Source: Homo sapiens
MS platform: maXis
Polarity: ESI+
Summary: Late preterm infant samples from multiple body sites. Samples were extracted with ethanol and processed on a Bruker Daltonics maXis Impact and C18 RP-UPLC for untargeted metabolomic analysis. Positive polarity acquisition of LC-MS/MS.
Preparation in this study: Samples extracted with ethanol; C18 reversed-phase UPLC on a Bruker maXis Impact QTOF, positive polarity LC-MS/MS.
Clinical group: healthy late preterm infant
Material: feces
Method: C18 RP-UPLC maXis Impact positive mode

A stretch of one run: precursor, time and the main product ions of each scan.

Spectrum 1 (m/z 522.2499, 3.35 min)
# S (above 50% of base peak)
156.082
# M (10-50%)
157.085	174.092	183.093	201.104	342.185	360.195
# W (below 10%)
141.103	168.081	175.096	184.078	185.109	187.108	267.157	301.156	343.184	361.201

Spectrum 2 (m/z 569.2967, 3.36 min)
# S (above 50% of base peak)
323.199
# M (10-50%)
128.108	164.108	196.134	210.115	215.139	243.134	253.118	277.193	324.202	353.212	371.219	408.215
# W (below 10%)
86.099	166.089	181.049	186.114	197.135	212.125	213.125	220.098	225.126	230.136	245.187	249.113	267.159	325.208	337.106	354.209	372.221	389.231	533.275

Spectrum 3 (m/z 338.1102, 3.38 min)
# S (above 50% of base peak)
105.035	120.081	126.056	338.110
# M (10-50%)
86.097	110.073	169.023	177.012	178.087	181.052	261.104

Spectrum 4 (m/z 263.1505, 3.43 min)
# S (above 50% of base peak)
97.102	125.097
# M (10-50%)
79.056	81.071	83.087	107.086	126.100	171.102	189.113	227.129	245.141
# W (below 10%)
83.052	93.071	98.105	101.096	135.082	143.109	151.111	153.092	210.160

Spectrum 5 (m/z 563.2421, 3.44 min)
# S (above 50% of base peak)
319.108
# M (10-50%)
245.069	247.095	263.080	301.098	320.112	337.108	563.245
# W (below 10%)
302.098

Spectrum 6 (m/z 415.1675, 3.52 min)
# S (above 50% of base peak)
245.071	263.082
# M (10-50%)
227.061	264.086
# W (below 10%)
167.072	173.061	205.086	209.050	217.087	246.075	281.092	415.166

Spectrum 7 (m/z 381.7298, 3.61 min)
# S (above 50% of base peak)
89.060	107.052	133.087	207.057	218.098	233.072	251.081	359.180
# M (10-50%)
102.073	105.034	158.994	177.006	177.114	181.038	189.045	196.087	205.046	225.046	227.106	240.115	249.116	268.097	277.101	291.086	321.122	347.149	360.193	363.183	365.148	379.185

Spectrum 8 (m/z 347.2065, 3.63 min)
# S (above 50% of base peak)
347.205
# M (10-50%)
110.072	286.181	304.192
# W (below 10%)
105.033	106.036	107.051	125.060	144.083	149.062	156.084	159.000	163.077	171.105	215.023	231.093	275.114	328.157	332.229	333.165

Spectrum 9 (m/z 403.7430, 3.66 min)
# S (above 50% of base peak)
89.060	133.086	177.112	251.084	277.097	381.194
# M (10-50%)
87.046	102.070	144.079	144.105	149.060	161.062	163.077	170.098	174.074	187.108	196.088	207.053	216.102	218.100	225.067	227.106	233.073	234.071	240.117	242.174	243.113	262.128	284.142	285.193	303.120	321.125	349.171	359.186	365.151	381.702

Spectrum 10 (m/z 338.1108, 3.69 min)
# S (above 50% of base peak)
105.035	215.025	230.072
# M (10-50%)
106.038	149.061	160.993	163.029	179.003	181.040	197.014	198.018	207.056	216.028	225.066	231.075	232.069	267.056	268.060	285.067	286.070
# W (below 10%)
95.051	145.019	150.063	180.005	219.017	233.035	249.046	289.061

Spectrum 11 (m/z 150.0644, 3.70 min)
# S (above 50% of base peak)
105.036
# M (10-50%)
77.041	95.050
# W (below 10%)
106.039

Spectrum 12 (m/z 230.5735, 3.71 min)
# S (above 50% of base peak)
105.035	197.014	215.024
# M (10-50%)
95.051	149.061	160.993	179.003
# W (below 10%)
77.040	106.038	150.064	163.029	198.017	216.028

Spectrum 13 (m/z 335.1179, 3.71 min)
# S (above 50% of base peak)
105.035	215.024	230.072	285.067
# M (10-50%)
149.061	160.992	163.029	179.003	181.040	197.014	207.056	225.066	267.056
# W (below 10%)
106.038	145.018	216.028	249.046	268.060	286.070

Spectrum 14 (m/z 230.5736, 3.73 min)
# S (above 50% of base peak)
105.035	197.014	215.024
# M (10-50%)
95.050	106.038	149.061	160.993	179.003
# W (below 10%)
77.040	150.065	163.029	198.018	216.028

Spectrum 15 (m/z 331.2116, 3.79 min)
# S (above 50% of base peak)
149.061	331.212
# M (10-50%)
105.035	150.064	255.115
# W (below 10%)
329.198

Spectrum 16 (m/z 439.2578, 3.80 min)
# S (above 50% of base peak)
233.080
# M (10-50%)
133.088	301.097	437.251
# W (below 10%)
89.060	105.035	149.059	177.115	234.083

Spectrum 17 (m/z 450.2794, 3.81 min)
# S (above 50% of base peak)
89.061	133.087
# M (10-50%)
73.030	80.056	102.068	124.083	177.112	233.078	275.202	293.211
# W (below 10%)
58.044	87.047	90.065	91.056	95.048	95.086	130.063	134.089	135.119	145.073	146.097	157.091	163.112	167.067	183.096	207.058	225.109	237.112	273.181	285.066	291.198	293.155	301.099	317.096	447.236	448.198

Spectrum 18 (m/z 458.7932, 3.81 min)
# S (above 50% of base peak)
89.061	133.087
# M (10-50%)
80.055	87.045	102.070	124.081	144.080	177.115	221.140	233.078	247.058	251.164
# W (below 10%)
73.031	111.077	117.093	131.070	146.094	149.060	155.102	166.088	175.097	227.131	234.082	279.093	285.064	287.154	457.148	457.215

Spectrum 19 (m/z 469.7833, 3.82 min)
# S (above 50% of base peak)
89.061	133.087	156.082	229.098
# M (10-50%)
131.069	131.089	144.078	146.092	166.091	177.113	183.093	218.101	221.140	230.101	233.074	240.112	251.081	261.106	262.126	277.098	285.157	309.086	398.214	447.233	467.268	468.219
# W (below 10%)
87.044	149.064	168.078	196.087	227.105	347.168	394.180

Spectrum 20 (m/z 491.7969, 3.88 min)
# S (above 50% of base peak)
89.061	133.087
# M (10-50%)
87.045	90.065	120.081	124.082	131.074	144.078	175.097	177.111	178.115	179.105	215.029	218.094	221.140	223.095	227.122	231.058	233.078	235.105	241.102	241.133	251.081	267.052	277.103	279.117	281.142	281.181	299.140	303.031	303.144	385.052	469.254	475.179	489.210	489.267

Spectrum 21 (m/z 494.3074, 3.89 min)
# S (above 50% of base peak)
89.062	133.087	475.177
# M (10-50%)
73.030	80.057	90.062	102.069	124.082	134.090	144.077	177.115	215.024	241.135	267.055	285.066	299.139	457.168	476.181	491.264	492.274
# W (below 10%)
87.046	105.035	107.073	137.061	146.094	159.103	175.102	178.115	197.015	224.110	233.079	242.142	255.149	311.079	450.209	458.165

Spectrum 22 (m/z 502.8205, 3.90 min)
# S (above 50% of base peak)
89.061	133.087
# M (10-50%)
80.057	87.046	102.068	124.083	144.079	177.113	221.139	501.262
# W (below 10%)
73.031	131.069	135.082	146.096	155.100	166.093	178.111	184.077	199.095	215.025	277.105	285.062	295.152	311.083	481.267

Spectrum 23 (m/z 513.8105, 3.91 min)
# S (above 50% of base peak)
89.062	133.087	177.114
# M (10-50%)
87.045	109.102	144.078	166.091	188.104	196.089	211.173	221.141	251.078	262.127	277.105	305.140
# W (below 10%)
124.083	131.072	135.105	137.096	193.161	233.076	240.119	265.163	303.114	306.152	491.269

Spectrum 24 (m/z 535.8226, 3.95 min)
# S (above 50% of base peak)
89.060	133.087
# M (10-50%)
124.081	144.079	166.092	177.113	533.296
# W (below 10%)
80.055	87.046	102.069	105.035	131.071	134.091	146.096	155.101	175.097	178.118	181.052	188.105	215.024	220.097	221.140	240.114	275.153	277.098	285.067	309.186	323.146	347.173	513.280	534.293

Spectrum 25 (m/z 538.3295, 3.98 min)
# S (above 50% of base peak)
89.061	133.087	337.108
# M (10-50%)
73.030	80.056	87.044	102.068	111.079	120.080	124.083	170.064	177.114	184.078	277.099	325.128	535.297	536.283
# W (below 10%)
90.064	105.034	107.051	109.105	110.071	117.093	144.079	155.098	159.099	183.096	185.081	221.141	230.074	233.079	259.089	261.104	285.068	299.146	357.128

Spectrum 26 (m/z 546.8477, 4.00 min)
# S (above 50% of base peak)
337.108
# M (10-50%)
133.087	233.080	338.111
# W (below 10%)
89.061	177.115	289.170

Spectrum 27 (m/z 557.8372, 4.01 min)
# S (above 50% of base peak)
89.061	133.087
# M (10-50%)
102.069	144.078	149.061	166.090	177.114	259.088	277.099	555.202
# W (below 10%)
80.056	87.045	117.092	120.079	124.080	146.093	148.004	155.102	156.082	178.119	179.111	188.105	199.091	233.076	261.105	267.154	281.156	337.100	347.151	349.170	349.198	371.111	387.206	391.092	555.283	555.319

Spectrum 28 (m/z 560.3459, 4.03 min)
# S (above 50% of base peak)
89.061	133.087
# M (10-50%)
73.031	80.056	102.068	124.082	177.112	249.148	337.107
# W (below 10%)
87.046	90.066	103.040	111.075	125.096	130.068	134.090	146.097	149.063	155.102	176.105	183.094	189.132	221.141	233.085	267.162	285.068	299.142	338.116	342.193	349.169	349.202	350.158	351.190	380.224	384.311	557.301

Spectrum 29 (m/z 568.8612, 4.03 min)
# S (above 50% of base peak)
156.082
# M (10-50%)
89.061	133.087	157.085	177.113	183.094	342.185	384.196	385.198
# W (below 10%)
144.079	239.118	343.185	567.293

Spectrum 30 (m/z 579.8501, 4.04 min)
# S (above 50% of base peak)
89.061	133.087
# M (10-50%)
87.045	102.069	124.081	126.023	144.079	166.093	177.113	188.106	221.140	267.159	337.104	337.254	366.143
# W (below 10%)
73.029	103.039	117.090	131.070	134.089	136.075	155.099	159.119	210.122	240.114	268.086	328.164	349.185	365.132	367.146	371.101	393.215	462.270	577.343

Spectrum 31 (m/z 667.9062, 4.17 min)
# S (above 50% of base peak)
89.061	133.087
# M (10-50%)
124.082	144.078	155.102	166.090	177.114	210.124	221.140	337.111	351.179	622.035
# W (below 10%)
80.056	102.066	204.090	235.086	265.168	301.162	342.186	349.166	351.217	353.184	354.193	365.143	367.185	368.169	487.185	623.048	666.262

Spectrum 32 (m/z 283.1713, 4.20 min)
# S (above 50% of base peak)
107.050
# M (10-50%)
105.036	133.066	147.082
# W (below 10%)
95.050	107.087	108.055	121.066	147.046	149.060	197.013	205.082	215.021	281.178

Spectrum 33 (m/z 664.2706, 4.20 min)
# S (above 50% of base peak)
184.077	342.184
# M (10-50%)
183.093	185.080	239.119	267.115	295.098	331.114	343.189	478.168	664.271
# W (below 10%)
130.066	145.087	194.062	231.096	296.103	301.157	332.114	337.106	414.169	479.172	535.211	600.273	622.033

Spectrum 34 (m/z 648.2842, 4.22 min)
# S (above 50% of base peak)
337.108	648.283
# M (10-50%)
156.079	309.090	338.110	394.178	395.183	620.289
# W (below 10%)
149.060	227.116	303.116	310.091	327.102	376.167	422.174	505.262	549.251	576.294	577.251	602.279	621.292

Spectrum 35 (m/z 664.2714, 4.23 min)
# S (above 50% of base peak)
184.077	342.184
# M (10-50%)
145.087	183.092	185.081	267.115	295.097	331.114	337.111	343.188	351.217	414.170	478.170	535.216	622.043	664.269
# W (below 10%)
136.078	194.065	231.104	239.121	277.097	296.101	297.101	301.163	307.175	331.159	344.187	349.162	351.181	365.141	471.218	480.160	600.270

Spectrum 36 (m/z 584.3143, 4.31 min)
# S (above 50% of base peak)
156.082
# M (10-50%)
239.122	342.182	398.209	399.215	581.369
# W (below 10%)
157.086	183.093	184.075	257.062	267.154	271.138	337.105	425.220	486.250	504.265	558.019	581.246	581.312	582.316	582.371	584.319

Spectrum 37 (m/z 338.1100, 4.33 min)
# S (above 50% of base peak)
335.185	336.190
# M (10-50%)
130.066	132.083	144.081	156.084	197.015	338.112
# W (below 10%)
105.034	113.103	131.003	135.080	141.105	151.009	159.092	166.065	169.076	180.102	183.091	226.021	285.068	289.099

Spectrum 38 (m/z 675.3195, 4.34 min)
# S (above 50% of base peak)
144.082	183.092	337.106	342.184	365.140
# M (10-50%)
138.058	156.080	171.091	204.089	313.159	316.169	317.115	333.098	334.144	335.185	343.189	344.126	358.145	366.146	675.325
# W (below 10%)
126.057	149.059	159.096	163.078	169.075	184.097	211.089	299.141	328.167	329.111	330.187	338.110	346.140	365.200	504.269	585.231

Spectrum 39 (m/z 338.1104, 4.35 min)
# S (above 50% of base peak)
336.189
# M (10-50%)
91.056	105.036	105.072	130.068	151.009	167.070	169.018	197.012	285.068	320.189	335.185	336.146	338.112

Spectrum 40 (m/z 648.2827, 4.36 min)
# S (above 50% of base peak)
337.107	648.283
# M (10-50%)
156.078	309.089	338.111	394.180	620.289
# W (below 10%)
149.060	227.116	326.116	327.101	335.188	395.182	422.176	549.251	577.244	602.278	621.292
